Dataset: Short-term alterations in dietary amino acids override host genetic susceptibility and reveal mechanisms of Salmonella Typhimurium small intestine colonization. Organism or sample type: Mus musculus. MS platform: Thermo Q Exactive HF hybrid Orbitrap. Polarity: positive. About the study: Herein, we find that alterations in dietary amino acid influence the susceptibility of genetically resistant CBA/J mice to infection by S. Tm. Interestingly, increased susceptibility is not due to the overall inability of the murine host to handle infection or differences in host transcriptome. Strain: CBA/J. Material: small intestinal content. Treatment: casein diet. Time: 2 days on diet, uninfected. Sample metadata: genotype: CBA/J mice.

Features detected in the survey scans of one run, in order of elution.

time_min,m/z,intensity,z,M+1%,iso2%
7.79,361.1980,8.1e5,-,-,-
7.79,503.7712,7.0e5,1,19,-
7.79,360.1875,6.7e5,-,-,-
7.79,723.4510,5.3e5,1,41,-
7.79,341.1818,9.1e5,1,18,-
7.79,472.7692,6.4e5,-,-,-
7.79,348.1763,9.0e5,-,-,-
7.80,302.1345,9.1e5,-,-,-
7.80,614.3868,6.7e5,1,29,-
7.80,662.3486,5.5e5,1,25,-
7.81,290.1344,1.0e6,1,16,-
7.81,789.3984,6.8e5,2,58,-
7.81,102.0550,4.0e6,-,-,-
7.81,101.0710,1.5e6,-,-,-
7.82,219.0975,1.7e6,1,11,-
7.82,515.2459,1.1e6,1,25,-
7.82,602.2776,9.8e5,1,27,-
7.82,131.0469,5.8e5,-,-,-
7.83,547.2720,2.1e6,1,23,-
7.83,541.3454,1.9e6,1,27,-
7.83,293.1452,8.4e5,-,-,-
7.83,376.1712,5.8e5,-,-,-
7.83,390.1981,7.9e5,1,18,-
7.83,201.0869,1.9e6,-,-,-
7.83,519.2407,1.6e6,1,26,-
7.83,809.4873,9.0e5,2,73,-
7.83,572.3068,7.8e5,-,-,-
7.83,171.0764,6.2e5,-,-,-
7.83,594.8345,5.7e5,2,81,-
7.83,267.1086,5.4e5,-,-,-
7.84,688.4057,3.2e6,1,37,5
7.84,326.1820,2.1e6,1,16,-
7.84,586.3571,7.2e5,-,-,-
7.84,271.1762,7.0e5,-,-,-
7.84,344.7064,5.5e5,-,-,-
7.85,169.0583,1.6e6,-,-,-
7.85,150.0646,1.5e6,-,-,-
7.85,131.0469,6.4e5,-,-,-
7.85,101.0710,2.0e6,1,7,-
7.86,554.2639,1.5e6,1,27,-
7.87,398.2031,7.7e5,-,-,-
7.87,449.2238,5.6e5,1,24,-
7.88,446.2241,8.8e5,1,29,-
7.88,556.8025,1.7e6,2,66,-
7.88,360.2681,1.2e6,-,-,-
7.88,345.2493,9.8e5,1,17,-
7.89,322.1871,3.5e6,1,20,-
7.89,342.1558,1.3e6,1,18,-
7.89,423.2597,5.5e5,1,31,-
7.89,289.1503,1.3e6,1,12,-
7.90,361.1713,7.1e5,1,19,-
7.90,147.0814,5.8e5,-,-,-
7.90,504.7949,5.8e5,-,-,-
7.90,206.1023,1.3e6,-,-,-
7.90,673.3381,1.2e6,-,-,-
7.90,336.6708,7.7e5,-,-,-
7.90,370.2081,7.5e5,-,-,-
7.91,387.2710,3.4e6,1,22,-
7.91,191.1026,2.7e6,1,9,-
7.91,352.1976,9.3e5,-,-,-
7.91,230.1134,8.2e5,-,-,-
7.91,649.3785,7.7e5,2,48,-
7.92,672.3347,3.3e6,-,-,-
7.92,714.3448,6.9e5,2,76,-
7.92,572.1497,5.8e5,-,-,-
7.92,460.3126,5.7e5,-,-,-
7.93,88.0396,3.1e6,-,-,-
7.93,333.1918,2.4e6,1,19,-
7.93,622.7984,2.0e6,2,61,-
7.93,468.2562,5.5e5,-,-,-
7.93,331.2337,1.4e6,1,19,-
7.93,719.4243,6.6e5,2,80,-
7.93,218.1135,3.9e6,1,10,-
7.93,316.1921,9.9e5,2,27,-
7.93,492.2416,8.2e5,-,-,-
7.93,538.7653,7.2e5,2,36,-
7.94,374.2031,2.7e6,-,-,-
7.94,436.2426,1.0e6,2,54,-
7.94,200.1030,7.5e5,-,-,-
7.94,545.3054,9.2e5,-,-,-
7.94,517.3345,5.4e5,-,-,-
7.95,538.2637,1.2e6,-,-,-
7.95,360.1874,7.9e5,-,-,-
7.95,396.1851,5.9e5,-,-,-
7.95,695.3953,5.6e5,2,54,-
7.95,680.8822,6.6e5,2,86,-
7.96,247.0577,1.6e6,-,-,-
7.96,319.1610,8.6e5,-,-,-
7.97,259.1071,1.6e6,-,-,-
7.97,359.2399,1.4e6,1,26,-
7.97,531.3136,7.1e5,1,28,-
7.97,409.2444,7.0e5,-,-,-
7.97,655.3406,6.6e5,-,-,-
7.97,276.1555,5.4e5,-,-,-
7.97,219.0975,1.3e6,-,-,-
7.97,124.9996,1.1e6,-,-,-
7.97,778.3395,8.0e5,1,45,-
7.97,292.1501,7.8e5,-,-,-
7.97,537.1947,6.6e5,-,-,-
7.97,257.0625,1.1e6,-,-,-
7.97,259.1637,1.1e6,-,-,-
7.97,248.1242,7.9e5,-,-,-
7.97,481.2154,6.2e5,-,-,-
7.98,303.1449,1.4e6,-,-,-
7.98,184.0733,1.6e6,-,-,-
7.98,614.3521,7.9e5,-,-,-
7.98,261.1174,6.1e5,-,-,-
7.98,683.2866,5.6e5,1,27,-
7.99,368.2290,1.4e6,-,-,-
7.99,598.3920,1.1e6,1,29,-
7.99,405.1977,1.1e6,-,-,-
8.00,258.1035,2.1e6,-,-,-
8.00,258.1276,5.6e5,-,-,-
8.00,356.1813,1.9e6,-,-,-
8.00,444.3178,7.7e5,-,-,-
8.00,404.2138,5.6e5,-,-,-
8.00,258.1180,2.6e6,-,-,-
8.00,551.2837,2.2e6,1,27,-
8.00,706.3250,7.4e5,1,51,-
8.01,504.2298,1.0e6,1,23,-
8.01,635.2880,6.0e5,-,-,-
8.02,430.3023,1.1e6,1,22,-
8.02,417.1977,7.4e5,1,23,-
8.02,87.0557,2.9e6,1,4,-
8.02,198.1237,1.6e6,1,11,-
8.02,946.3968,5.5e5,-,-,-
8.02,306.1658,5.5e5,-,-,-
8.03,116.0341,2.1e6,-,-,-
8.03,743.4409,8.7e5,1,44,-
8.03,579.2889,5.3e5,-,-,-
8.04,147.0764,2.3e6,-,-,-
8.04,517.2996,1.8e6,1,25,-
8.04,818.9395,1.2e6,2,79,-
8.04,618.2857,7.4e5,1,21,-
8.04,900.4452,1.9e6,2,83,-
8.04,320.1451,1.4e6,1,17,-
8.04,515.3551,9.9e5,1,28,-
8.05,155.0427,1.1e6,-,-,-
8.05,844.3941,6.5e5,2,68,-
8.05,601.3667,1.1e6,1,31,-
8.05,587.3761,1.1e6,1,31,-
8.06,456.3178,8.3e5,-,-,-
8.06,333.1767,8.9e5,1,15,-
8.06,294.1914,7.4e5,-,-,-
8.07,843.8929,6.9e5,-,-,-
8.07,370.1902,6.6e5,-,-,-
8.07,375.1873,6.4e5,-,-,-
8.07,347.1924,7.2e5,1,17,-
8.07,416.2865,7.1e5,1,19,-
8.07,411.2349,3.2e6,1,20,-
8.07,147.0765,1.9e6,-,-,-
8.07,332.0752,1.4e6,1,10,-
8.07,446.2972,5.9e5,1,20,-
8.08,177.0871,3.3e6,1,8,-
8.08,366.2134,9.5e5,-,-,-
8.08,349.1717,8.0e5,-,-,-
8.09,576.3172,6.4e5,1,25,-
8.09,655.3031,5.6e5,-,-,-
8.10,357.2495,2.3e6,-,-,-
8.10,654.3002,2.2e6,2,69,-
8.10,360.1498,7.7e5,1,14,-
8.11,340.1979,2.8e6,1,16,-
8.11,385.2556,1.9e6,-,-,-
8.11,304.1502,1.8e6,-,-,-
8.11,534.8157,7.5e5,-,-,-
8.11,478.2694,7.3e5,-,-,-
8.11,399.2430,8.1e5,2,24,-
8.11,763.4092,7.5e5,1,42,13
8.12,534.3140,1.2e6,-,-,-
8.12,581.3129,9.8e5,-,-,-
8.12,602.3330,9.6e5,1,30,-
8.12,559.7956,7.1e5,2,53,-
8.12,204.0980,2.9e6,1,8,-
8.12,226.0798,6.0e5,-,-,-
8.13,278.1787,6.4e5,-,-,-
8.13,365.2183,6.0e5,1,17,-
8.13,581.8143,6.0e5,-,-,-
8.14,319.1401,3.7e6,-,-,-
8.14,333.1920,3.0e6,1,20,-
8.14,496.7799,7.8e5,2,53,-
8.15,402.1983,1.7e6,-,-,-
8.15,492.2301,9.4e5,1,22,-
8.15,289.1505,6.3e5,-,-,-
8.15,424.1802,6.0e5,1,20,-
8.15,508.2615,2.6e6,1,20,-
8.15,221.1133,2.0e6,1,9,-
8.15,462.2194,6.5e5,1,19,-
8.15,198.0850,5.9e5,-,-,-
8.16,159.0765,3.8e6,1,6,-
8.17,326.1822,2.8e6,-,-,-
8.17,459.2326,5.8e5,1,24,-
8.17,391.1822,1.0e6,1,16,-
8.17,586.3761,9.9e5,-,-,-
8.18,501.3395,1.1e6,-,-,-
8.18,293.1895,2.0e6,2,26,-
8.18,219.1291,9.7e5,-,-,-
8.18,420.7111,5.7e5,-,-,-
8.18,229.1296,6.4e5,-,-,-
8.19,334.1608,1.7e6,-,-,-
8.19,585.3720,3.5e6,-,-,-
